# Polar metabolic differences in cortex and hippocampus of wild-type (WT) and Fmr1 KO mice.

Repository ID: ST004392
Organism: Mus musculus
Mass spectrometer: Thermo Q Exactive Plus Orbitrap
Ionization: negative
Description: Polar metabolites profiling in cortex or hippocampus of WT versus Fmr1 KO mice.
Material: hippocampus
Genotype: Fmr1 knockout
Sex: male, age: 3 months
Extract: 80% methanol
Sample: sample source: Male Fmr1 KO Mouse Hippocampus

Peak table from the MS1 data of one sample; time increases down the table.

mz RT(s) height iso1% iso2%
325.184 602 2.9e5 22 -
545.969 602 5.3e4 - -
314.880 603 3.0e5 - -
320.067 603 2.7e5 - -
394.846 603 9.4e4 - -
284.023 603 9.0e4 - -
255.913 603 8.6e4 - -
329.021 603 8.4e4 - -
156.935 603 7.1e4 - -
312.464 603 6.5e4 - -
256.910 603 6.4e4 - -
159.102 603 6.3e4 - -
328.937 603 6.1e4 - -
482.102 603 5.6e4 - -
235.013 603 4.5e4 - -
225.984 603 3.8e4 - -
661.074 603 3.5e4 - -
155.107 603 3.3e4 - -
276.895 603 3.2e4 - -
203.067 603 3.1e4 - -
323.029 604 1.8e5 14 -
285.019 604 1.5e5 - -
587.030 604 6.5e4 - -
320.047 604 5.1e4 - -
315.958 604 4.5e4 - -
537.042 604 3.5e4 - -
421.103 604 3.0e4 - -
115.075 605 3.2e5 - -
96.008 605 2.2e5 - -
234.913 605 2.1e5 - -
272.000 605 2.1e5 - -
201.037 605 1.7e5 - -
652.047 605 1.6e5 - -
75.007 605 1.5e5 - -
170.996 605 1.4e5 - -
141.018 605 1.1e5 - -
219.036 605 1.1e5 - -
300.979 605 9.8e4 - -
237.902 605 7.2e4 - -
175.946 605 6.3e4 - -
